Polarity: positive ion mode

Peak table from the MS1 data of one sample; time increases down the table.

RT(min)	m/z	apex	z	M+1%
17.72	676.687	3.7e1	-	-
17.72	619.602	3.5e1	-	-
17.72	524.525	3.4e1	-	-
17.72	631.588	2.8e1	-	-
17.72	670.631	2.3e1	-	-
17.72	546.494	2.2e1	-	-
17.72	508.938	1.2e1	-	-
17.72	774.777	9.1e0	-	-
17.72	552.553	5.7e1	-	-
17.72	590.567	5.1e1	-	-
17.72	630.606	3.3e1	-	-
17.72	577.556	2.9e1	-	-
17.72	731.734	1.2e1	-	-
17.72	301.164	1.2e1	-	-
17.72	192.995	9.1e0	-	-
17.73	636.641	5.6e1	-	-
17.73	651.648	2.9e1	-	-
17.73	690.708	2.9e1	-	-
17.73	838.835	2.8e1	-	-
17.73	663.669	2.6e1	-	-
17.73	605.889	2.5e1	-	-
17.73	496.491	2.1e1	-	-
17.74	538.538	5.0e1	-	-
17.74	568.582	4.8e1	-	-
17.74	674.658	3.9e1	-	-
17.74	548.527	3.7e1	-	-
17.74	645.617	2.6e1	-	-
17.74	520.486	2.5e1	-	-
17.74	647.633	2.3e1	-	-
17.74	529.437	1.2e1	-	-
17.74	399.315	1.2e1	-	-
17.74	626.674	1.2e1	-	-
17.75	564.549	5.5e1	-	-
17.75	632.616	5.1e1	-	-
17.75	656.607	2.5e1	-	-
17.75	586.533	2.1e1	-	-
17.75	532.494	2.0e1	-	-
17.75	523.503	1.6e1	-	-
17.75	558.517	1.3e1	-	-
17.76	406.343	1.9e1	-	-
17.77	566.568	6.1e1	-	-
17.77	634.632	5.7e1	-	-
17.77	578.569	5.4e1	1	56
17.77	540.545	4.7e1	-	-
17.77	650.657	4.4e1	-	-
17.77	664.675	4.3e1	-	-
17.77	661.642	2.1e1	-	-
17.77	597.617	2.1e1	-	-
17.77	673.632	1.5e1	-	-
17.77	326.885	1.5e1	-	-
17.78	575.537	1.7e1	-	-
17.78	624.644	5.0e1	-	-
17.78	522.508	4.2e1	-	-
17.78	623.637	3.1e1	-	-
17.78	190.993	2.4e1	-	-
17.79	606.608	5.2e1	-	-
17.79	232.020	2.2e1	-	-
17.79	570.588	1.8e1	-	-
17.80	665.677	4.0e1	-	-
17.80	651.663	3.8e1	-	-
17.80	690.685	3.3e1	-	-
17.81	463.828	5.3e1	-	-
17.82	137.970	6.3e1	-	-
17.82	312.897	5.8e1	-	-
17.82	192.986	5.1e1	-	-
17.82	375.803	5.1e1	-	-
17.82	284.913	3.4e1	-	-
17.83	108.968	2.9e1	-	-
17.83	239.894	5.0e1	-	-
17.83	272.891	4.6e1	-	-
17.85	163.996	4.6e1	-	-
17.86	213.896	6.0e1	-	-
17.86	126.970	4.5e1	-	-
17.86	520.721	2.5e1	-	-
17.87	391.791	2.5e1	-	-
17.87	122.966	1.2e1	-	-
17.88	166.993	1.5e1	-	-
17.89	184.988	5.4e1	-	-
17.90	199.987	2.8e1	-	-
17.90	110.969	9.1e0	-	-
17.91	183.992	5.2e1	-	-
17.91	109.024	2.2e1	-	-
17.92	171.999	5.3e1	-	-
17.92	304.891	4.9e1	-	-
17.93	223.994	3.3e1	-	-
17.94	110.523	4.7e1	-	-
17.94	256.898	3.7e1	-	-
17.94	512.831	2.7e1	-	-
17.94	103.962	1.7e1	-	-
17.95	480.725	2.9e1	-	-
17.96	137.985	2.9e1	-	-
17.96	276.907	2.9e1	-	-
17.96	127.460	1.6e1	-	-
17.97	597.642	2.6e1	-	-
17.98	295.895	2.0e1	-	-
17.98	218.872	1.8e1	-	-
17.98	117.939	1.4e1	-	-
17.98	138.965	1.1e1	-	-
17.98	100.933	8.1e0	-	-
17.99	275.893	5.4e1	-	-
